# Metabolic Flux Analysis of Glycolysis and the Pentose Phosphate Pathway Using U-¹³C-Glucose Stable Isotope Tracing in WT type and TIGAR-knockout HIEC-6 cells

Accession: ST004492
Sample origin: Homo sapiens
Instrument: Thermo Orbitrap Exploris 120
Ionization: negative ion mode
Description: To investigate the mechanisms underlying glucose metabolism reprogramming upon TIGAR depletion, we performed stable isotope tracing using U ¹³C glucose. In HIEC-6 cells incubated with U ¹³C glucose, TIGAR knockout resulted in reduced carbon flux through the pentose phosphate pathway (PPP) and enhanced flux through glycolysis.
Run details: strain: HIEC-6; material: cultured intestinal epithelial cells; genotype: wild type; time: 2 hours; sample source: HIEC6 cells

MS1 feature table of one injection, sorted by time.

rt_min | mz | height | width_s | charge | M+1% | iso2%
3.57 | 784.281 | 1.9e5 | 3 | - | - | -
3.57 | 229.135 | 1.9e5 | 4 | - | - | -
3.58 | 112.923 | 4.7e5 | 7 | - | - | -
3.58 | 819.250 | 2.5e5 | 2 | - | - | -
3.58 | 406.629 | 2.5e5 | 4 | - | - | -
3.58 | 117.929 | 6.0e5 | 4 | - | - | -
3.58 | 116.072 | 4.8e5 | 7 | - | - | -
3.58 | 210.931 | 3.9e5 | 9 | - | - | -
3.58 | 187.885 | 2.9e5 | 1 | - | - | -
3.58 | 114.921 | 2.6e5 | 10 | - | - | -
3.59 | 280.812 | 4.0e5 | 2 | - | - | -
3.59 | 102.020 | 3.9e5 | 5 | - | - | -
3.59 | 373.125 | 3.5e5 | 1 | - | - | -
3.59 | 356.741 | 2.2e5 | 2 | - | - | -
3.59 | 354.744 | 2.0e5 | 1 | - | - | -
3.59 | 134.047 | 2.0e5 | 9 | - | - | -
3.59 | 189.882 | 1.9e5 | 3 | - | - | -
3.59 | 179.056 | 1.6e6 | 1 | - | - | -
3.59 | 85.029 | 1.6e6 | 2 | - | - | -
3.59 | 118.041 | 1.6e6 | 1 | - | - | -
3.59 | 119.035 | 1.0e6 | 1 | - | - | -
3.59 | 105.038 | 8.0e5 | 1 | - | - | -
3.59 | 123.048 | 6.8e5 | 1 | - | - | -
3.59 | 85.004 | 4.2e5 | 9 | - | - | -
3.59 | 282.809 | 3.4e5 | 2 | - | - | -
3.59 | 112.986 | 3.4e5 | 6 | - | - | -
3.59 | 181.072 | 3.1e5 | 1 | - | - | -
3.59 | 378.789 | 2.8e5 | 2 | - | - | -
3.59 | 88.040 | 2.3e5 | 2 | - | - | -
3.59 | 576.740 | 2.1e5 | 2 | - | - | -
3.59 | 295.151 | 2.1e5 | 2 | - | - | -
3.59 | 552.696 | 1.8e5 | 1 | - | - | -
3.60 | 306.853 | 4.4e5 | 2 | - | - | -
3.60 | 380.786 | 2.6e5 | 2 | - | - | -
3.60 | 450.922 | 1.8e6 | 2 | 1 | 12 | 28
3.60 | 328.900 | 1.5e6 | 3 | 1 | 7 | 51
3.60 | 211.929 | 7.5e5 | 9 | - | - | -
3.60 | 304.856 | 6.6e5 | 2 | - | - | -
3.60 | 336.971 | 5.9e5 | 3 | - | - | -
3.60 | 230.923 | 4.7e5 | 3 | - | - | -
3.60 | 404.830 | 4.2e5 | 2 | - | - | -
3.60 | 402.833 | 4.0e5 | 2 | - | - | -
3.60 | 434.948 | 3.9e5 | 3 | - | - | -
3.60 | 238.994 | 3.9e5 | 3 | - | - | -
3.60 | 500.810 | 2.8e5 | 2 | - | - | -
3.60 | 550.897 | 2.8e5 | 2 | 1 | 18 | -
3.60 | 502.807 | 2.7e5 | 2 | - | - | -
3.60 | 213.926 | 2.6e5 | 8 | - | - | -
3.60 | 696.764 | 2.1e5 | 2 | - | - | -
3.60 | 532.925 | 2.0e5 | 2 | - | - | -
3.61 | 254.968 | 1.9e6 | 2 | 1 | 6 | 15
3.61 | 110.899 | 1.3e6 | 2 | - | - | -
3.61 | 426.877 | 8.4e5 | 2 | 1 | 8 | 63
3.61 | 646.876 | 5.6e5 | 2 | - | - | -
3.61 | 622.831 | 4.4e5 | 2 | 1 | 12 | -
3.61 | 720.809 | 3.0e5 | 3 | - | - | -
3.61 | 698.761 | 2.8e5 | 2 | - | - | -
3.61 | 600.784 | 2.8e5 | 2 | 1 | 14 | 51
3.61 | 598.787 | 2.4e5 | 3 | - | - | -
3.61 | 796.739 | 2.3e5 | 2 | 1 | 21 | 59
3.61 | 772.694 | 2.0e5 | 2 | - | - | -
3.61 | 232.921 | 2.0e5 | 3 | - | - | -
3.61 | 524.854 | 4.5e5 | 3 | 1 | 18 | 70
3.61 | 722.806 | 2.9e5 | 2 | 1 | 13 | 25
3.61 | 648.874 | 2.2e5 | 2 | 1 | 22 | 21
3.61 | 548.899 | 6.7e5 | 2 | - | - | -
3.61 | 333.951 | 5.1e5 | 3 | - | - | -
3.61 | 431.928 | 5.1e5 | 3 | 1 | 8 | 15
3.61 | 529.905 | 3.7e5 | 3 | 1 | 23 | 25
3.61 | 332.953 | 2.5e5 | 3 | 1 | 14 | 37
3.61 | 744.853 | 2.4e5 | 2 | 1 | 18 | -
3.61 | 818.785 | 2.4e5 | 2 | 1 | 19 | 82
3.62 | 624.829 | 3.2e5 | 3 | 1 | 14 | -
3.62 | 794.741 | 1.9e5 | 2 | - | - | -
3.63 | 130.087 | 6.7e5 | 3 | - | - | -
3.63 | 191.984 | 4.9e5 | 4 | - | - | -
3.63 | 116.072 | 3.5e5 | 10 | - | - | -
3.63 | 146.046 | 4.6e5 | 2 | - | - | -
3.64 | 116.929 | 4.1e5 | 2 | - | - | -
3.64 | 74.025 | 2.8e5 | 12 | - | - | -
3.65 | 123.048 | 5.8e5 | 2 | - | - | -
3.65 | 89.043 | 8.7e5 | 3 | - | - | -
3.66 | 101.024 | 1.3e6 | 4 | - | - | -
3.66 | 132.946 | 1.1e6 | 2 | - | - | -
3.66 | 105.038 | 7.7e5 | 2 | - | - | -
3.66 | 161.046 | 5.5e5 | 3 | - | - | -
3.66 | 75.009 | 1.2e6 | 3 | - | - | -
3.66 | 191.984 | 5.4e5 | 2 | - | - | -
3.66 | 163.840 | 3.1e5 | 4 | - | - | -
3.66 | 449.143 | 2.2e5 | 2 | - | - | -
3.66 | 367.105 | 2.0e6 | 2 | 1 | 12 | 4
3.66 | 185.076 | 1.5e6 | 3 | - | - | -
3.66 | 223.050 | 1.1e6 | 2 | - | - | -
3.66 | 119.035 | 1.1e6 | 8 | - | - | -
3.66 | 158.939 | 8.8e5 | 3 | - | - | -
3.66 | 134.895 | 7.6e5 | 4 | - | - | -
3.66 | 123.048 | 6.9e5 | 3 | - | - | -
3.66 | 307.084 | 6.7e5 | 2 | 1 | 14 | -
3.66 | 379.146 | 6.4e5 | 2 | - | - | -
3.66 | 116.929 | 6.0e5 | 2 | - | - | -
3.66 | 372.129 | 5.6e5 | 2 | - | - | -
3.66 | 366.109 | 5.5e5 | 2 | 1 | 16 | 44
3.66 | 383.065 | 5.3e5 | 2 | 1 | 10 | -
3.66 | 389.085 | 5.0e5 | 2 | - | - | -
3.66 | 112.986 | 3.8e5 | 8 | - | - | -
3.66 | 313.104 | 3.3e5 | 2 | - | - | -
3.66 | 311.098 | 3.3e5 | 2 | 1 | 15 | -
3.66 | 317.118 | 2.0e5 | 2 | - | - | -
3.66 | 277.074 | 1.8e5 | 2 | - | - | -
3.66 | 443.123 | 1.8e5 | 2 | - | - | -
3.67 | 89.043 | 8.2e5 | 1 | - | - | -
3.67 | 161.046 | 6.0e5 | 1 | - | - | -
3.67 | 201.025 | 5.3e5 | 6 | - | - | -
3.67 | 98.949 | 3.7e5 | 4 | - | - | -
3.67 | 263.059 | 2.9e5 | 7 | 1 | 12 | -
3.67 | 118.051 | 2.2e5 | 9 | - | - | -
3.67 | 105.038 | 7.8e5 | 2 | - | - | -
3.67 | 198.088 | 6.1e5 | 2 | 1 | 11 | -
3.67 | 173.057 | 5.2e5 | 4 | 1 | 10 | -
3.67 | 226.083 | 3.2e5 | 2 | 1 | 16 | -
3.67 | 165.837 | 3.1e5 | 4 | - | - | -
3.69 | 191.984 | 5.4e5 | 1 | - | - | -
3.69 | 258.110 | 4.6e5 | 3 | 1 | 10 | -
3.70 | 529.905 | 3.3e5 | 5 | - | - | -
3.70 | 238.994 | 3.1e5 | 5 | - | - | -
3.70 | 662.767 | 1.8e5 | 5 | - | - | -
3.70 | 132.946 | 1.0e6 | 2 | - | - | -
3.70 | 431.927 | 4.5e5 | 5 | - | - | -
3.71 | 450.922 | 1.1e6 | 3 | 1 | 13 | 31
3.71 | 333.951 | 4.8e5 | 5 | 1 | 8 | 9
3.71 | 646.876 | 4.7e5 | 3 | 1 | 17 | 49
3.71 | 336.971 | 4.2e5 | 4 | 1 | 13 | -
3.71 | 85.029 | 2.0e6 | 3 | 1 | 7 | -
3.71 | 101.024 | 1.4e6 | 3 | - | - | -
3.71 | 254.968 | 1.1e6 | 4 | - | - | -
3.71 | 105.038 | 8.9e5 | 2 | - | - | -
3.71 | 548.899 | 5.3e5 | 3 | 1 | 18 | 31
3.71 | 784.788 | 3.3e5 | 4 | 1 | 16 | 53
3.71 | 99.009 | 2.3e5 | 7 | - | - | -
3.71 | 744.853 | 2.3e5 | 3 | 1 | 18 | 52
3.71 | 87.009 | 4.8e5 | 8 | - | - | -
3.71 | 686.811 | 4.4e5 | 4 | 1 | 14 | 43
3.71 | 588.834 | 2.8e5 | 5 | 1 | 16 | 50
3.71 | 882.765 | 2.1e5 | 3 | - | - | -
3.72 | 118.041 | 1.9e6 | 3 | - | - | -
3.72 | 123.048 | 6.4e5 | 1 | - | - | -
3.72 | 167.066 | 5.7e5 | 7 | - | - | -
3.72 | 143.035 | 5.3e5 | 2 | 1 | 10 | -
3.72 | 116.929 | 4.4e5 | 3 | - | - | -
3.72 | 149.055 | 3.0e5 | 6 | - | - | -
3.72 | 90.019 | 2.9e5 | 6 | - | - | -
3.72 | 76.040 | 2.6e5 | 5 | - | - | -
3.72 | 85.029 | 2.0e6 | 2 | 1 | 7 | 9
3.72 | 101.024 | 1.7e6 | 2 | 1 | 6 | 8
3.72 | 89.043 | 1.2e6 | 4 | - | - | -
3.72 | 105.038 | 9.4e5 | 1 | - | - | -
3.72 | 161.046 | 8.5e5 | 4 | 1 | 8 | -
3.72 | 73.029 | 6.1e5 | 7 | - | - | -
3.72 | 173.057 | 5.8e5 | 1 | - | - | -
3.72 | 131.035 | 3.8e5 | 7 | - | - | -
3.72 | 100.031 | 2.1e5 | 7 | - | - | -
3.73 | 101.024 | 1.6e6 | 2 | 1 | 6 | -
3.73 | 83.014 | 2.9e5 | 7 | - | - | -
3.73 | 136.052 | 2.4e5 | 7 | - | - | -
3.73 | 95.014 | 3.6e5 | 7 | - | - | -
3.73 | 177.040 | 2.5e5 | 3 | - | - | -
3.73 | 99.009 | 2.5e5 | 1 | - | - | -
3.74 | 201.025 | 6.1e5 | 4 | - | - | -
3.74 | 273.120 | 2.1e5 | 3 | - | - | -
3.74 | 367.105 | 4.8e5 | 4 | - | - | -
3.75 | 216.099 | 2.7e5 | 3 | - | - | -
3.75 | 191.984 | 6.0e5 | 1 | - | - | -
3.75 | 307.084 | 2.7e5 | 2 | - | - | -
3.75 | 119.017 | 2.3e5 | 4 | - | - | -
3.75 | 223.028 | 5.4e5 | 17 | - | - | -
3.75 | 112.922 | 3.0e5 | 2 | - | - | -
3.75 | 163.840 | 2.6e5 | 2 | - | - | -
3.75 | 134.047 | 2.0e5 | 11 | - | - | -
3.76 | 85.004 | 4.5e5 | 18 | - | - | -
3.76 | 190.986 | 2.6e5 | 10 | - | - | -
3.76 | 83.025 | 2.0e5 | 5 | - | - | -
3.76 | 86.007 | 3.4e5 | 2 | - | - | -
3.76 | 98.025 | 1.9e5 | 4 | - | - | -
3.77 | 98.949 | 6.1e5 | 2 | - | - | -
3.77 | 130.087 | 4.6e5 | 3 | - | - | -
3.77 | 148.007 | 1.1e6 | 4 | 1 | 6 | -
3.78 | 194.906 | 1.1e6 | 1 | - | - | -
3.78 | 70.984 | 4.3e5 | 3 | - | - | -
3.78 | 86.007 | 3.7e5 | 2 | - | - | -
3.78 | 114.949 | 3.4e5 | 2 | - | - | -
3.78 | 212.023 | 3.9e5 | 2 | 1 | 12 | 24
3.78 | 159.939 | 3.1e5 | 3 | 1 | 7 | -
3.78 | 236.953 | 1.9e5 | 6 | - | - | -
3.79 | 116.972 | 4.8e5 | 3 | - | - | -
3.79 | 112.922 | 3.4e5 | 7 | - | - | -
3.79 | 98.025 | 2.0e5 | 4 | - | - | -
3.79 | 160.936 | 4.2e5 | 5 | - | - | -
3.79 | 117.929 | 3.9e5 | 5 | 1 | 9 | -
3.80 | 191.984 | 6.7e5 | 4 | - | - | -
3.80 | 92.928 | 2.7e5 | 2 | - | - | -
